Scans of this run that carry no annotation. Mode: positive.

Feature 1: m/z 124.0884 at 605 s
124.0869 <999> | 83.0600 <38> | 84.0436 <36>

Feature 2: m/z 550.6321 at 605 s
550.6302 <999> | 298.3463 <125> | 547.3503 <34> | 547.5057 <26> | 338.0912 <20> | 548.6497 <20> | 469.0074 <18> | 183.0827 <17> | 543.3928 <17> | 236.1008 <17> | 413.3277 <17> | 547.4677 <17> | 548.5765 <17> | 90.9713 <16> | 175.0320 <16> | 300.3512 <16> | 268.2615 <15> | 302.2068 <15> | 149.0589 <15> | 225.2155 <15> | 296.2843 <15> | 345.2338 <14> | 415.0663 <14> | 528.0690 <14> | 465.2490 <13> | 507.8898 <13> | 547.9150 <13> | 333.1691 <12> | 466.2251 <12> | 493.2307 <12> | 534.5322 <12> | 525.9092 <12>

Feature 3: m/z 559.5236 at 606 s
559.5184 <999> | 515.3226 <50> | 556.3672 <44> | 557.5065 <41> | 557.3789 <39> | 557.4371 <33> | 242.2834 <25> | 425.1458 <23> | 187.0238 <20> | 388.2641 <18> | 492.8124 <17> | 532.2358 <17> | 457.2907 <16> | 384.9860 <15> | 140.0992 <15> | 218.0799 <15> | 495.8293 <15> | 141.0497 <14> | 310.3057 <14> | 485.2498 <14> | 206.1449 <14> | 315.2092 <13> | 363.0030 <13> | 556.2410 <13> | 556.4812 <13> | 556.8713 <13> | 504.3944 <12> | 516.3324 <12> | 356.0731 <12> | 166.0888 <11> | 539.3309 <11>

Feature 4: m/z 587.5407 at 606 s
587.5488 <999> | 585.4754 <42> | 585.5289 <42> | 583.8660 <40> | 215.1473 <32> | 397.2260 <28> | 553.9207 <28> | 273.1851 <27> | 518.4910 <27> | 87.0431 <24> | 332.8530 <24> | 501.9751 <23> | 230.0604 <21> | 290.9041 <21> | 584.0540 <21> | 389.6961 <20> | 418.0791 <20> | 532.8539 <20> | 538.8994 <20> | 580.4540 <20> | 242.2852 <19> | 294.9478 <19> | 527.3737 <18> | 584.4150 <18> | 243.1589 <16> | 271.2820 <16> | 308.2949 <16> | 584.5690 <16>

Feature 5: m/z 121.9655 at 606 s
121.9651 <999> | 83.0609 <106> | 103.9534 <101>

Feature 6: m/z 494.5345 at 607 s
492.5552 <999> | 242.2487 <538> | 203.1354 <494> | 270.2763 <494> | 464.1885 <438> | 142.9731 <415> | 97.1092 <393> | 190.9247 <382> | 117.0558 <370> | 429.2551 <370> | 101.0696 <325> | 266.1863 <303> | 430.9576 <303> | 232.1789 <292> | 491.1925 <292> | 186.1312 <281> | 280.8645 <281> | 400.1672 <281> | 491.9195 <269> | 425.1867 <258> | 444.4707 <258> | 487.3257 <258> | 303.0856 <247> | 492.1650 <247> | 181.0504 <236> | 312.3251 <236> | 317.1980 <236> | 491.3503 <236> | 240.9904 <224> | 376.1728 <224> | 491.3116 <224> | 493.0141 <224>

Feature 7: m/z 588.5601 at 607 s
588.5526 <999> | 586.4023 <77> | 503.2532 <50> | 528.3155 <50> | 244.1612 <47> | 419.0040 <47> | 510.9143 <47> | 559.9601 <47> | 309.3027 <44> | 585.5121 <44> | 587.0204 <44> | 101.0706 <43> | 517.4525 <43> | 325.1773 <40> | 341.2202 <40> | 558.4614 <40> | 585.4007 <40> | 111.1152 <39> | 87.0418 <37> | 123.0407 <37> | 226.9463 <37> | 380.2495 <37> | 554.3585 <37> | 585.4631 <37> | 369.2203 <36> | 90.9749 <34> | 237.1113 <34> | 318.9953 <34> | 371.2522 <33>

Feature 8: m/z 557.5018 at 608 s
557.5082 <999> | 555.4845 <212> | 554.8741 <186> | 554.3702 <183> | 555.8804 <167> | 87.0456 <120> | 515.3149 <112> | 215.1301 <92> | 489.3325 <89> | 553.8668 <84> | 85.1006 <81> | 355.0727 <78> | 554.3048 <73> | 286.0137 <71> | 555.3977 <71> | 235.0055 <68> | 319.2113 <68> | 555.3583 <68> | 253.2099 <65> | 261.1723 <65> | 131.0722 <63> | 273.2400 <63> | 515.2345 <63> | 101.0661 <60> | 135.0819 <60> | 223.0589 <60> | 238.1565 <60> | 401.2967 <60> | 486.9537 <60> | 554.4628 <60> | 94.9875 <58> | 156.9807 <58> | 170.9951 <58> | 235.1664 <58> | 513.3390 <58> | 555.2604 <58>

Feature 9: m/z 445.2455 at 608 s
445.2402 <999> | 443.3349 <572> | 443.2938 <186> | 443.2560 <104> | 311.1465 <59> | 317.0969 <57> | 151.1106 <54> | 400.0449 <48> | 175.1521 <46> | 397.0920 <46> | 327.1746 <43> | 341.1907 <39> | 245.1364 <38> | 255.1186 <38> | 402.1075 <38> | 149.0481 <36> | 355.2213 <36> | 235.1027 <35> | 345.1902 <35> | 342.1978 <33> | 351.1563 <33> | 384.2112 <31> | 100.1114 <30> | 364.9126 <30> | 370.2545 <30> | 259.0411 <28> | 333.1130 <28> | 389.1536 <28> | 203.1703 <26> | 299.1466 <26> | 378.3200 <26> | 398.0725 <26>

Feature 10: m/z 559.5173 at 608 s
559.5193 <999> | 557.5020 <374> | 557.3776 <52> | 457.2759 <33> | 89.0572 <32> | 158.9698 <31> | 515.3188 <30> | 557.4286 <28> | 397.2903 <26> | 203.1275 <21> | 493.3731 <21> | 370.1800 <17> | 101.0735 <16> | 298.0928 <16> | 513.3297 <16> | 540.4000 <16> | 557.2996 <16> | 556.3642 <15> | 137.1353 <15> | 421.2150 <15> | 525.3304 <15> | 232.1277 <14> | 256.1274 <14> | 226.9524 <14> | 322.9719 <14> | 388.1713 <14> | 413.2705 <14> | 365.1273 <13> | 556.1907 <13> | 556.4402 <13>

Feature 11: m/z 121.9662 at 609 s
121.9664 <999> | 105.0436 <159> | 82.9344 <85>

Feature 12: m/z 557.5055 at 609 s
557.5023 <999> | 87.0455 <333> | 554.3847 <330> | 555.4441 <278> | 554.8702 <219> | 515.3203 <191> | 207.0382 <148> | 491.0039 <108> | 552.9077 <102> | 261.1263 <99> | 81.0313 <89> | 550.2414 <89> | 101.0691 <86> | 183.0863 <83> | 510.3952 <83> | 515.3622 <83> | 161.1260 <80> | 327.1634 <77> | 135.0729 <74> | 233.0644 <74> | 341.1995 <74> | 511.2440 <74> | 261.2260 <71> | 283.2701 <71> | 525.3291 <71> | 546.8282 <71> | 89.0592 <68> | 179.0128 <68> | 373.1999 <68> | 485.3767 <68> | 555.3839 <68> | 82.0332 <65> | 555.3390 <65>

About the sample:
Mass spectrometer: maXis
Run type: blank
Study: Danone fermentation study
